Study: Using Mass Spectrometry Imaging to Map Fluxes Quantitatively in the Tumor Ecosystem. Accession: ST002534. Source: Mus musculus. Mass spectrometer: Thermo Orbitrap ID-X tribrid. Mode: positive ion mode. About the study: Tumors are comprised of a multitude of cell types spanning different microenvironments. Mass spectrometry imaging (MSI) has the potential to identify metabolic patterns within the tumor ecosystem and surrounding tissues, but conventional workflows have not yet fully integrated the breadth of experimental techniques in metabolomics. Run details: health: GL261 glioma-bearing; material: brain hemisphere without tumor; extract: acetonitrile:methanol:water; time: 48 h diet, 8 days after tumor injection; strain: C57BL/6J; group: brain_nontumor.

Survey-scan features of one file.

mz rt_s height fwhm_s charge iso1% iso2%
116.143 133 1.1e4 14 - - -
190.107 133 1.1e4 12 - - -
193.143 133 8.4e3 12 - - -
86.060 133 8.2e3 14 - - -
228.196 133 7.7e3 19 - - -
151.096 133 6.0e3 14 - - -
116.037 133 6.0e3 19 - - -
118.065 133 5.9e3 8 - - -
114.055 133 5.3e3 19 - - -
151.061 133 5.2e3 13 - - -
86.096 133 4.8e3 11 - - -
363.311 133 4.3e3 15 - - -
244.191 133 3.4e3 25 - - -
113.035 133 3.4e3 15 - - -
128.082 133 2.6e3 21 - - -
127.087 133 2.5e3 17 - - -
198.149 133 2.3e3 15 - - -
213.123 133 2.3e3 19 - - -
195.138 133 2.2e3 17 - - -
247.169 133 2.1e3 11 - - -
788.543 133 2.1e3 19 - - -
121.966 135 1.0e4 10 - - -
112.051 135 7.9e3 19 - - -
117.032 135 4.7e3 34 - - -
547.915 135 4.2e3 21 - - -
278.117 135 3.5e3 12 - - -
154.061 135 2.7e3 13 - - -
152.082 135 2.6e3 15 - - -
290.269 135 2.5e3 21 - - -
121.086 137 1.2e4 29 - - -
133.063 137 1.2e4 15 - - -
93.045 137 9.9e3 14 - - -
171.149 137 4.6e3 19 - - -
468.941 137 3.3e3 19 - - -
423.183 137 3.0e3 25 - - -
97.076 137 3.0e3 27 - - -
336.311 137 2.9e3 19 - - -
98.984 137 2.6e3 14 - - -
756.551 137 2.6e3 17 - - -
326.196 137 2.5e3 17 - - -
621.440 137 2.5e3 19 - - -
155.034 139 8.0e3 10 - - -
90.021 139 7.5e3 23 - - -
118.123 139 6.4e3 15 - - -
88.076 139 5.4e3 27 - - -
176.128 139 4.1e3 15 - - -
451.928 139 4.1e3 15 - - -
246.145 139 4.0e3 15 - - -
663.453 139 2.4e3 25 - - -
173.080 139 2.4e3 17 - - -
77.026 139 2.3e3 17 - - -
165.112 139 2.3e3 8 - - -
189.087 139 2.1e3 28 - - -
95.060 141 2.6e4 19 - - -
92.035 141 8.0e3 19 - - -
616.177 141 6.4e3 27 - - -
218.139 141 6.1e3 17 - - -
123.964 141 4.8e3 21 - - -
164.092 141 4.5e3 8 - - -
108.068 141 4.2e3 8 - - -
97.028 141 4.2e3 10 - - -
119.035 141 4.1e3 8 - - -
75.010 141 3.9e3 16 - - -
391.960 141 3.7e3 19 - - -
142.086 141 3.4e3 12 - - -
149.023 141 3.3e3 17 - - -
78.009 141 3.3e3 21 - - -
206.066 141 3.2e3 21 - - -
214.087 141 2.3e3 8 - - -
103.131 141 2.2e3 17 - - -
84.081 141 2.0e3 17 - - -
469.938 143 1.0e4 21 - - -
121.966 143 8.9e3 13 - - -
107.060 143 7.8e3 23 - - -
199.180 143 6.2e3 12 - - -
214.249 143 3.5e3 14 - - -
132.138 143 3.4e3 12 - - -
214.144 143 3.0e3 10 - - -
244.154 143 2.2e3 12 - - -
374.378 143 2.1e3 12 - - -
212.092 145 4.6e4 43 - - -
141.064 145 1.3e4 12 - - -
198.112 145 2.2e3 12 - - -
137.058 147 7.8e3 6 - - -
77.013 147 4.5e3 14 - - -
127.073 149 4.0e4 42 - - -
173.476 149 3.2e4 10 - - -
130.159 149 2.7e4 62 - - -
90.091 149 1.5e4 39 - - -
190.107 149 1.4e4 10 - - -
158.154 149 1.0e4 51 - - -
241.155 149 8.4e3 47 - - -
130.086 149 7.3e3 25 - - -
361.139 151 2.1e4 13 - - -
83.060 151 1.0e4 13 - - -
168.069 151 7.3e3 9 - - -
119.035 153 3.9e4 7 - - -
114.091 153 3.0e4 39 - - -
688.211 153 2.4e4 9 - - -
88.112 153 1.6e4 32 - - -
201.036 153 1.2e4 9 - - -
92.032 153 9.4e3 13 - - -
202.228 153 8.6e3 9 - - -
118.123 153 7.7e3 11 - - -
131.118 153 7.5e3 11 - - -
194.084 155 3.7e4 13 - - -
449.058 155 3.0e4 20 - - -
138.091 155 2.8e4 49 - - -
203.085 155 2.8e4 31 - - -
105.044 155 2.6e4 18 - - -
133.063 155 2.3e4 35 - - -
268.125 155 2.2e4 18 - - -
145.133 155 2.1e4 20 - - -
330.025 155 1.8e4 9 - - -
183.029 155 1.6e4 7 - - -
137.046 155 1.5e4 18 - - -
244.264 155 1.5e4 7 - - -
132.102 155 1.4e4 7 - - -
106.053 156 2.1e4 14 - - -
74.096 156 1.5e4 22 - - -
80.049 158 4.0e4 13 - - -
725.138 158 3.3e4 11 - - -
542.190 158 3.2e4 9 - - -
371.081 158 2.4e4 18 - - -
121.086 158 1.6e4 13 - - -
93.045 158 1.5e4 19 - - -
100.076 158 1.5e4 16 - - -
80.045 158 1.1e4 47 - - -
272.097 160 4.4e4 18 - - -
461.181 160 4.0e4 16 - - -
346.081 160 3.9e4 16 - - -
132.056 160 3.3e4 28 - - -
472.037 160 2.7e4 16 - - -
104.071 160 2.3e4 13 - - -
116.143 160 1.9e4 26 - - -
67.276 160 1.6e4 16 - - -
527.036 160 1.6e4 16 - - -
103.075 160 1.5e4 34 - - -
121.966 160 1.5e4 16 - - -
118.086 160 1.4e4 41 - - -
112.050 160 1.2e4 20 - - -
178.072 160 1.1e4 20 - - -
202.180 162 2.2e4 16 - - -
227.175 162 1.7e4 24 - - -
294.100 162 1.6e4 14 - - -
268.139 162 1.4e4 18 - - -
268.077 162 1.1e4 20 - - -
151.096 162 7.5e3 39 - - -
268.134 164 2.6e4 18 - - -
468.065 164 2.3e4 16 - - -
268.073 164 2.1e4 7 - - -
752.558 164 1.8e4 7 - - -
123.100 165 1.2e4 37 - - -
270.100 165 8.7e3 22 - - -
195.123 167 1.1e4 32 - - -
290.086 169 1.3e4 11 - - -
764.522 169 1.1e4 45 - - -
777.562 169 9.3e3 26 - - -
227.125 169 5.7e3 8 - - -
118.065 169 5.3e3 9 - - -
108.068 169 4.9e3 11 - - -
106.052 171 1.3e4 8 - - -
115.063 171 8.1e3 8 - - -
80.049 173 3.5e4 19 - - -
127.073 173 2.1e4 8 - - -
121.086 173 1.2e4 8 - - -
89.060 173 9.2e3 17 - - -
86.060 173 8.8e3 15 - - -
83.060 173 8.2e3 9 - - -
368.137 173 6.8e3 13 - - -
210.134 175 4.9e4 26 1 9 -
102.128 175 3.8e4 19 - - -
138.091 175 1.8e4 13 - - -
118.086 175 7.2e3 23 - - -
775.545 175 4.3e3 21 - - -
120.080 175 3.6e3 19 - - -
79.041 178 5.0e4 11 - - -
122.095 178 3.0e4 84 - - -
88.112 178 1.3e4 24 - - -
210.130 178 5.3e3 13 - - -
148.097 178 4.7e3 11 - - -
790.537 178 4.2e3 8 - - -
391.960 178 4.0e3 24 - - -
106.053 180 1.7e4 17 - - -
121.086 180 1.1e4 21 - - -
103.075 180 1.0e4 13 - - -
116.037 180 6.7e3 9 - - -
118.123 180 6.2e3 9 - - -
219.140 180 6.1e3 23 - - -
744.553 180 5.2e3 23 - - -
126.066 180 5.1e3 40 - - -
93.040 182 3.4e4 36 - - -
114.091 182 1.8e4 23 - - -
271.092 182 1.7e4 11 - - -
123.100 182 1.5e4 40 - - -
145.133 182 1.4e4 17 - - -
214.253 182 1.3e4 9 - - -
93.045 182 1.2e4 9 - - -
100.076 182 1.1e4 21 - - -
90.021 182 9.5e3 9 - - -
199.180 182 9.4e3 30 - - -
807.573 182 8.8e3 32 1 75 -
82.048 182 7.9e3 8 - - -
163.133 182 6.9e3 13 - - -
131.118 182 6.7e3 23 - - -
758.569 182 6.5e3 26 - - -
74.060 182 5.8e3 13 - - -
451.927 182 5.8e3 19 - - -
88.075 182 5.0e3 8 - - -
365.207 182 4.9e3 13 - - -
93.034 182 4.8e3 13 - - -
77.013 182 4.5e3 41 - - -
72.081 182 4.2e3 23 - - -
470.937 182 4.2e3 11 - - -
146.081 182 3.7e3 15 - - -
154.086 182 3.4e3 11 - - -
274.164 182 2.8e3 9 - - -
330.060 184 4.9e4 17 - - -
123.055 184 4.1e4 28 - - -
166.072 184 4.0e4 13 - - -
138.091 184 2.3e4 34 - - -
130.159 184 2.3e4 34 - - -
90.091 184 1.3e4 24 - - -
769.557 184 1.1e4 40 - - -
168.069 184 9.4e3 8 - - -
179.048 184 9.2e3 26 - - -
83.060 184 8.9e3 23 - - -
172.116 184 7.2e3 41 - - -
765.526 184 7.0e3 36 - - -
692.601 184 6.5e3 19 - - -
107.060 184 6.4e3 15 - - -
228.098 184 6.1e3 15 - - -
403.232 184 5.1e3 24 - - -
415.211 184 5.0e3 17 - - -
104.107 184 4.3e3 23 - - -
529.904 184 3.8e3 19 - - -
97.076 184 3.6e3 17 - - -
83.333 184 3.3e3 17 - - -
104.037 186 4.6e4 153 - - -
127.073 186 2.7e4 19 - - -
274.092 186 8.4e3 8 - - -
74.060 186 8.3e3 8 - - -
749.530 186 7.8e3 28 - - -
736.576 186 7.4e3 70 - - -
332.311 186 7.3e3 55 - - -
123.080 186 7.1e3 21 - - -
774.543 186 6.8e3 43 - - -
116.037 186 6.6e3 13 - - -
276.180 186 6.5e3 23 - - -
75.010 186 6.4e3 21 - - -
84.044 186 6.3e3 17 - - -
152.070 186 6.1e3 21 - - -
74.096 186 5.8e3 15 - - -
428.381 186 5.7e3 26 - - -
790.622 186 4.2e3 21 - - -
152.107 186 3.1e3 19 - - -
146.980 188 3.5e4 24 - - -
137.044 188 2.9e4 15 - - -
218.135 188 2.1e4 11 - - -
202.180 188 2.1e4 28 - - -
269.124 188 1.9e4 17 - - -
113.034 188 1.7e4 8 - - -
132.056 188 1.7e4 21 - - -
332.315 188 1.6e4 23 - - -
138.042 188 1.6e4 21 - - -
121.966 188 1.5e4 28 - - -
130.050 188 1.5e4 19 - - -
116.143 188 1.4e4 24 - - -
158.154 188 1.2e4 11 - - -
145.134 188 1.2e4 23 - - -
198.087 188 1.2e4 11 - - -
245.077 188 1.1e4 8 - - -
103.075 188 9.6e3 13 - - -
334.331 188 8.8e3 43 - - -
794.561 188 7.8e3 15 - - -
206.154 188 7.4e3 36 - - -
729.590 188 7.3e3 13 - - -
488.358 188 7.2e3 15 - - -
732.609 188 7.0e3 36 - - -
750.543 188 6.5e3 28 - - -
91.054 188 6.4e3 15 - - -
373.950 188 6.0e3 15 - - -
86.096 188 5.1e3 24 - - -
80.037 188 4.7e3 28 - - -
346.347 188 4.5e3 23 - - -
193.133 188 4.5e3 11 - - -
78.009 188 4.1e3 23 - - -
240.268 188 4.0e3 9 - - -
371.315 188 3.8e3 15 - - -
80.049 190 4.2e4 19 - - -
119.035 190 2.3e4 8 - - -
449.010 190 1.0e4 19 - - -
184.060 190 9.1e3 21 - - -
444.332 190 6.3e3 15 - - -
617.180 190 6.1e3 21 - - -
113.071 190 4.7e3 41 - - -
427.027 190 4.3e3 13 - - -
338.341 190 4.1e3 21 - - -
219.098 192 4.4e4 17 - - -
93.045 192 9.7e3 9 - - -
152.082 192 4.7e3 13 - - -
576.410 192 4.5e3 23 - - -
218.135 194 3.8e4 8 - - -
241.080 194 1.8e4 15 - - -
198.087 194 1.5e4 9 - - -
150.112 194 9.4e3 11 - - -
137.071 194 4.1e3 17 - - -
106.048 194 3.6e3 38 - - -
526.987 194 3.3e3 9 - - -
110.035 195 2.4e4 7 - - -
106.052 195 1.4e4 11 - - -
100.076 195 7.3e3 13 - - -
124.087 195 5.9e3 30 - - -
93.034 195 5.5e3 17 - - -
189.087 197 2.5e4 11 - - -
333.322 197 1.1e4 40 - - -
335.006 197 9.6e3 11 - - -
657.235 197 9.1e3 17 - - -
94.040 197 8.6e3 17 - - -
161.092 197 7.9e3 11 - - -
152.057 197 6.0e3 64 - - -
404.142 197 5.8e3 11 - - -
332.316 199 1.5e4 21 - - -
80.045 199 8.5e3 15 - - -
229.155 201 5.2e4 21 1 10 -
119.035 201 3.4e4 13 - - -
187.108 201 1.7e4 9 - - -
295.066 201 1.5e4 11 - - -
282.191 201 1.4e4 24 - - -
240.109 201 1.2e4 17 - - -
159.026 201 1.1e4 15 - - -
137.039 201 8.2e3 8 - - -
151.096 201 7.8e3 53 - - -
90.055 201 5.3e3 47 - - -
239.994 201 4.8e3 15 - - -
532.385 201 4.8e3 32 - - -
137.030 201 3.9e3 19 - - -
114.091 203 2.0e4 38 - - -
83.082 203 1.3e4 47 - - -
132.056 203 1.3e4 8 - - -
172.060 203 1.2e4 9 - - -
241.151 203 1.1e4 64 - - -
89.060 203 9.7e3 41 - - -
118.086 203 9.4e3 13 - - -
318.315 203 9.0e3 30 - - -
240.269 203 5.7e3 9 - - -
137.058 203 4.4e3 15 - - -
191.103 203 4.0e3 23 - - -
211.069 205 5.0e4 13 - - -
88.112 205 1.4e4 24 - - -
107.060 205 8.5e3 41 - - -
199.180 205 7.2e3 58 - - -
108.068 205 5.1e3 30 - - -
132.138 207 4.5e3 19 - - -
78.009 207 4.1e3 15 - - -
130.050 209 3.5e4 17 - - -
190.107 209 2.4e4 36 - - -
130.086 209 7.3e3 40 - - -
117.032 209 7.0e3 23 - - -
125.107 209 5.4e3 40 - - -
80.049 210 3.6e4 8 - - -
127.073 210 3.5e4 19 - - -
83.060 210 9.5e3 15 - - -
335.341 210 8.7e3 41 - - -
108.068 210 7.5e3 8 - - -
116.037 210 5.8e3 15 - - -
129.066 210 5.3e3 53 - - -
171.076 210 4.9e3 8 - - -
75.010 210 4.7e3 19 - - -
202.144 210 3.7e3 13 - - -
202.180 212 2.2e4 17 - - -
116.143 212 1.9e4 26 - - -
302.125 212 1.2e4 11 - - -
111.055 212 1.2e4 11 - - -
131.048 212 8.8e3 26 - - -
116.071 212 8.5e3 40 - - -
88.076 212 6.4e3 43 - - -
753.561 212 6.3e3 17 - - -
284.331 212 5.8e3 11 - - -
110.071 212 5.3e3 13 - - -
194.084 214 2.9e4 9 - - -
157.060 214 1.9e4 9 - - -
365.316 214 1.7e4 49 - - -
91.052 214 1.5e4 32 - - -
301.139 214 9.8e3 11 - - -
166.072 214 9.8e3 15 - - -
212.237 214 8.2e3 15 - - -
100.075 214 7.5e3 13 - - -
80.045 214 6.9e3 15 - - -
304.278 214 6.4e3 17 - - -
284.294 214 5.4e3 26 - - -
87.044 214 4.8e3 62 - - -
194.117 214 4.6e3 41 - - -
173.478 216 4.9e4 13 - - -
103.053 216 4.8e4 11 - - -
123.055 216 4.7e4 26 - - -
190.107 216 4.4e4 21 - - -
138.091 216 2.7e4 19 - - -
118.064 216 2.7e4 11 - - -
76.074 216 2.5e4 26 - - -
